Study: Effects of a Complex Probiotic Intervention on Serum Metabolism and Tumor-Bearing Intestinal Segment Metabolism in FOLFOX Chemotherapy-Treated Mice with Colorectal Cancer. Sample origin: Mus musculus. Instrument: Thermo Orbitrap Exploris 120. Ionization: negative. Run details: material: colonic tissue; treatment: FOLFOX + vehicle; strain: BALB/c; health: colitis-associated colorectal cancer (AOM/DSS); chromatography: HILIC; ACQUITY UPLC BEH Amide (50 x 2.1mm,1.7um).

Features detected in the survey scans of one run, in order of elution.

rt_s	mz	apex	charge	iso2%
224	314.096	2.6e5	-	-
224	251.003	2.3e5	-	-
224	425.129	2.1e5	-	-
224	371.118	2.1e5	-	-
224	156.004	1.6e5	-	-
224	378.053	1.4e5	-	-
224	336.077	1.3e5	-	-
224	389.096	1.4e6	-	-
224	405.064	9.6e5	1	-
224	217.046	7.1e5	-	-
224	231.061	4.9e5	-	-
224	299.025	4.4e5	-	-
224	403.146	3.9e5	-	-
224	135.980	3.1e5	-	-
224	380.058	2.5e5	-	-
224	602.095	2.5e5	-	-
224	181.985	2.4e5	-	-
224	244.056	2.3e5	-	-
224	409.161	2.0e5	-	-
224	156.030	1.6e5	-	-
224	421.038	1.6e5	-	-
225	359.043	1.5e6	1	6
225	365.057	1.5e6	1	-
225	134.049	1.4e6	-	-
225	512.111	1.2e6	1	-
225	349.089	1.1e6	-	-
225	534.093	1.0e6	1	-
225	107.066	1.0e6	-	-
225	528.080	9.8e5	1	-
225	191.019	9.4e5	-	-
225	331.054	9.3e5	1	-
225	506.097	8.7e5	1	-
225	353.036	8.5e5	1	9
225	574.099	6.8e5	-	-
225	518.125	6.7e5	-	-
225	230.066	6.6e5	1	-
225	580.113	6.4e5	-	-
225	250.057	6.2e5	-	-
225	558.131	5.5e5	-	-
225	552.117	5.4e5	-	-
225	411.078	5.3e5	-	-
225	490.129	4.9e5	-	-
225	550.065	4.7e5	-	-
225	540.106	4.6e5	-	-
225	703.128	4.4e5	-	-
225	562.089	4.2e5	-	-
225	293.098	4.2e5	-	-
225	488.160	4.1e5	-	-
225	299.112	4.1e5	-	-
225	320.090	4.1e5	-	-
225	484.115	3.6e5	-	-
225	243.061	3.6e5	-	-
225	522.071	3.5e5	-	-
225	697.115	3.3e5	-	-
225	428.053	3.2e5	-	-
225	596.084	3.1e5	1	-
225	399.056	3.1e5	-	-
225	709.141	3.1e5	-	-
225	305.044	3.0e5	-	-
225	496.143	2.9e5	-	-
225	719.098	2.9e5	-	-
225	245.970	2.9e5	-	-
225	544.053	2.6e5	-	-
225	681.144	2.6e5	-	-
225	166.014	2.5e5	-	-
225	771.130	2.5e5	-	-
225	749.148	2.4e5	-	-
225	687.159	2.3e5	-	-
225	765.118	2.3e5	-	-
225	136.964	2.2e5	-	-
225	183.970	2.1e5	-	-
225	494.174	2.0e5	-	-
225	590.073	2.0e5	-	-
225	326.104	1.9e5	-	-
225	342.071	1.8e5	-	-
225	675.131	1.8e5	-	-
225	741.082	1.7e5	-	-
225	500.088	1.6e5	-	-
225	468.060	1.6e5	-	-
225	400.058	1.6e5	-	-
225	209.029	1.6e5	-	-
225	251.984	1.5e5	-	-
225	731.124	1.4e5	-	-
226	228.048	8.5e5	1	-
226	234.062	4.9e5	-	-
226	381.031	4.8e5	-	-
226	288.119	4.8e5	-	-
226	375.017	4.7e5	1	-
226	371.071	3.8e5	-	-
226	304.060	3.4e5	-	-
226	422.039	3.3e5	-	-
226	556.077	3.1e5	-	-
226	725.111	2.8e5	-	-
226	450.035	1.9e5	-	-
226	433.167	1.7e5	-	-
226	184.001	1.5e5	-	-
226	566.036	1.4e5	-	-
226	237.036	1.5e6	-	-
226	256.044	8.9e5	-	-
226	266.004	5.8e5	-	-
226	253.004	5.5e5	-	-
226	241.011	4.8e5	-	-
226	160.024	4.3e5	-	-
226	404.103	3.9e5	-	-
226	272.017	3.8e5	-	-
226	444.023	2.3e5	-	-
226	441.049	1.8e5	-	-
226	463.034	1.6e5	-	-
226	457.021	1.6e5	-	-
226	447.060	1.4e5	-	-
227	332.033	5.6e5	1	-
227	338.047	2.8e5	-	-
227	348.007	2.1e5	-	-
227	414.036	2.0e5	-	-
228	301.064	1.3e6	1	-
228	307.078	6.7e5	-	-
228	245.077	1.8e5	-	-
228	317.039	1.4e5	-	-
228	323.046	6.1e5	-	-
228	345.028	4.0e5	-	-
228	329.060	3.1e5	-	-
228	351.042	2.0e5	-	-
228	361.002	1.8e5	-	-
228	339.020	1.6e5	-	-
228	478.067	1.5e5	-	-
228	388.108	1.4e5	-	-
228	372.025	1.4e5	-	-
229	217.007	1.6e6	1	-
229	236.987	1.2e6	-	-
229	288.033	6.1e5	1	-
229	214.033	4.8e5	-	-
229	352.995	4.4e5	-	-
229	331.012	4.2e5	-	-
229	235.991	3.0e5	-	-
229	203.030	2.7e5	-	-
229	275.021	2.4e5	-	-
229	303.023	1.9e5	-	-
229	403.193	1.9e5	-	-
229	356.992	1.6e5	-	-
229	214.020	1.3e5	-	-
229	442.068	1.3e5	-	-
230	236.014	1.7e6	1	-
230	382.099	1.2e6	-	-
230	273.037	9.7e5	-	-
230	217.991	8.0e5	1	-
230	251.988	6.5e5	1	8
230	318.017	6.3e5	-	-
230	154.012	5.9e5	-	-
230	309.030	5.4e5	1	-
230	71.014	3.9e5	-	-
230	238.989	2.9e5	-	-
230	333.991	2.8e5	-	-
230	346.986	2.3e5	1	-
230	400.020	2.2e5	-	-
230	325.005	1.9e5	-	-
230	415.993	1.7e5	-	-
230	310.014	1.5e5	-	-
230	331.996	1.3e5	-	-
230	289.017	1.3e5	-	-
230	236.998	2.2e5	-	-
230	181.009	1.8e5	-	-
230	320.992	1.5e5	-	-
230	72.993	1.3e5	-	-
231	160.061	2.1e5	-	-
231	230.039	1.5e5	-	-
232	359.167	9.0e5	1	-
232	305.022	3.1e5	-	-
232	387.025	1.9e5	1	-
232	345.014	1.7e5	-	-
232	263.012	1.4e5	-	-
232	217.082	3.6e5	-	-
232	264.108	2.0e5	-	-
232	246.980	2.0e5	-	-
232	441.170	1.5e5	-	-
233	223.019	3.8e5	-	-
233	346.055	3.2e5	1	-
234	198.017	1.8e5	-	-
234	240.870	1.7e5	-	-
235	236.004	3.7e5	-	-
235	243.098	2.9e5	-	-
235	296.037	1.9e5	-	-
235	344.957	1.3e5	-	-
235	233.077	4.8e5	-	-
235	274.103	3.6e5	-	-
235	283.104	1.9e5	-	-
236	201.025	1.0e6	1	14
236	226.996	9.7e5	1	-
236	260.088	4.2e5	-	-
236	219.062	3.6e5	-	-
236	239.114	2.0e5	-	-
236	258.037	1.7e5	-	-
236	308.998	1.7e5	-	-
236	202.035	1.7e5	-	-
236	328.057	1.4e5	-	-
237	306.075	6.3e5	-	-
237	353.076	4.5e5	-	-
237	307.114	4.1e5	1	-
237	343.068	2.7e5	-	-
237	262.954	2.2e5	-	-
237	299.005	2.0e5	-	-
237	154.947	1.8e5	-	-
237	323.027	1.5e5	-	-
237	375.058	1.3e5	-	-
237	254.014	1.7e6	1	9
237	321.086	9.2e5	1	4
237	257.006	5.6e5	1	-
237	143.991	5.0e5	-	-
237	172.957	2.5e5	-	-
237	278.000	2.4e5	-	-
237	239.039	2.1e5	-	-
237	365.030	1.6e5	1	-
237	381.007	1.5e5	-	-
237	247.989	1.5e5	-	-
238	313.930	2.1e5	-	-
238	304.114	1.9e5	-	-
238	229.082	1.7e5	-	-
238	225.049	1.6e5	-	-
238	178.972	1.4e5	-	-
238	166.983	1.4e5	-	-
239	203.067	1.1e6	-	-
239	210.972	6.5e5	-	-
239	225.099	3.1e5	-	-
239	372.188	1.7e5	-	-
239	276.931	1.3e5	-	-
240	354.973	9.0e5	-	-
240	238.890	7.0e5	-	-
240	324.962	6.6e5	-	-
240	218.943	3.1e5	-	-
240	419.053	2.1e5	-	-
240	130.014	1.6e5	-	-
240	174.004	1.4e5	-	-
240	218.904	9.4e5	-	-
240	176.916	9.0e5	-	-
240	338.852	5.9e5	-	-
240	118.941	3.6e5	-	-
240	488.754	3.2e5	-	-
240	234.879	2.7e5	-	-
240	178.950	1.6e5	-	-
240	220.938	1.4e5	-	-
241	472.780	1.2e6	-	-
241	292.894	1.1e6	-	-
241	434.826	1.0e6	-	-
241	450.799	8.4e5	-	-
241	97.959	6.8e5	-	-
241	330.840	5.6e5	-	-
241	330.850	5.4e5	-	-
241	576.755	5.0e5	-	-
241	592.729	4.4e5	-	-
241	474.776	3.1e5	-	-
241	354.827	2.9e5	-	-
241	563.121	2.9e5	-	-
241	458.801	2.7e5	-	-
241	217.908	1.9e5	-	-
241	661.089	1.8e5	-	-
241	368.805	1.7e5	-	-
241	594.726	1.4e5	-	-
242	158.993	4.9e5	-	-
242	178.962	3.9e5	-	-
242	254.864	2.8e5	-	-
242	175.936	2.8e5	-	-
242	276.846	2.2e5	-	-
242	252.941	1.4e5	-	-
242	270.938	1.3e6	-	-
242	330.969	9.3e5	-	-
242	210.910	6.4e5	-	-
242	337.033	6.4e5	-	-
242	200.944	6.3e5	-	-
242	274.103	5.7e5	1	-
242	208.952	4.5e5	-	-
242	372.070	3.9e5	-	-
242	282.946	3.9e5	-	-
242	181.937	3.6e5	-	-
242	288.887	3.4e5	-	-
242	251.958	3.3e5	-	-
242	269.942	3.2e5	-	-
242	350.882	2.9e5	-	-
242	312.854	2.9e5	-	-
242	177.003	2.7e5	-	-
242	260.872	2.4e5	-	-
242	348.915	2.4e5	-	-
242	216.918	2.2e5	-	-
242	298.921	2.1e5	-	-
242	208.937	2.0e5	-	-
242	310.853	2.0e5	-	-
242	314.945	1.9e5	-	-
242	309.855	1.9e5	-	-
242	312.985	1.8e5	-	-
242	328.885	1.7e5	-	-
242	306.856	1.5e5	-	-
242	404.043	1.5e5	-	-
242	251.979	1.4e5	-	-
242	116.982	1.4e5	-	-
242	271.938	1.3e5	-	-
243	236.987	9.0e5	-	-
243	194.905	8.2e5	-	-
243	313.003	5.8e5	-	-
243	314.964	5.1e5	-	-
243	226.995	5.1e5	-	-
243	242.936	3.4e5	-	-
243	188.962	3.0e5	-	-
243	266.939	3.0e5	-	-
243	230.934	2.9e5	-	-
243	424.048	2.8e5	-	-
243	147.029	2.7e5	-	-
243	189.051	2.7e5	-	-
243	235.991	2.3e5	-	-
243	200.980	2.3e5	-	-
243	272.882	2.1e5	-	-
243	305.044	1.6e5	-	-
243	233.077	1.5e5	-	-
243	195.905	1.3e5	-	-
244	132.030	1.3e6	1	-
244	153.991	4.9e5	-	-
244	296.972	1.9e5	-	-
244	244.959	1.4e5	-	-
244	239.016	1.3e5	-	-
244	361.171	1.3e5	-	-
244	85.029	1.3e6	-	-
244	111.008	1.2e6	-	-
244	346.055	9.1e5	1	-
244	192.988	4.3e5	-	-
244	290.098	3.8e5	-	-
244	360.140	2.0e5	-	-
244	195.050	2.0e5	-	-
244	312.946	1.4e5	-	-
244	195.962	1.3e5	-	-
245	274.056	7.1e5	-	-
245	266.052	2.1e5	-	-
245	225.007	1.5e5	-	-
246	168.990	1.1e6	1	-
246	325.034	9.5e5	-	-
246	287.016	6.4e5	1	-
246	322.043	3.1e5	-	-
246	258.985	2.7e5	-	-
246	274.990	1.9e5	-	-
246	250.993	1.3e5	-	-
246	290.954	1.3e5	-	-
247	171.006	1.6e6	1	-
247	261.001	2.2e5	-	-
247	136.964	2.2e5	-	-
247	253.009	1.8e5	-	-
247	334.124	1.7e5	-	-
247	303.082	4.8e5	-	-
248	210.991	6.5e5	-	-
248	260.077	4.4e5	-	-
248	566.122	3.9e5	1	-
248	216.135	1.9e5	-	-
249	138.980	1.2e6	-	-
249	604.208	6.4e5	1	-
249	260.040	3.7e5	-	-
249	311.014	3.4e5	-	-
249	607.182	2.4e5	1	-
249	329.029	1.9e5	-	-
249	634.182	1.8e5	-	-
249	443.139	1.7e5	-	-
249	544.187	1.7e5	-	-
249	211.001	1.3e5	-	-
249	228.051	1.1e6	-	-
249	311.049	3.4e5	-	-
249	323.027	2.0e5	-	-
249	283.028	1.7e5	-	-
250	359.063	3.1e5	-	-
250	236.022	3.0e5	-	-
250	218.030	2.7e5	-	-
250	241.002	1.8e5	-	-
251	175.024	4.9e5	-	-
251	243.038	1.5e5	-	-
251	313.988	1.4e5	-	-
252	300.048	1.4e6	1	2
252	244.022	4.1e5	-	-
252	382.051	1.8e5	-	-
252	228.027	1.4e5	-	-
252	354.060	7.9e5	-	-
252	173.965	4.5e5	-	-
252	143.991	2.5e5	-	-
252	346.124	2.4e5	-	-
252	376.042	1.6e5	-	-
252	247.989	1.6e5	-	-
252	155.020	1.4e5	-	-
253	146.965	7.3e5	-	-
253	146.045	4.7e5	-	-
253	199.001	3.2e5	-	-
253	190.035	3.1e5	-	-
253	274.032	2.5e5	-	-
254	254.014	9.0e5	1	-
254	235.953	6.2e5	-	-
254	154.062	5.3e5	-	-
254	204.014	3.0e5	-	-
254	172.957	2.2e5	-	-
254	145.014	1.8e5	-	-
254	425.079	1.6e5	-	-
254	313.930	1.5e5	-	-
254	236.004	1.5e5	-	-
254	209.975	3.8e5	-	-
254	200.965	2.8e5	-	-
254	101.980	2.5e5	-	-
254	302.146	1.5e5	-	-
254	243.061	1.5e5	-	-
255	210.972	1.7e6	-	-
255	330.995	5.1e5	1	-
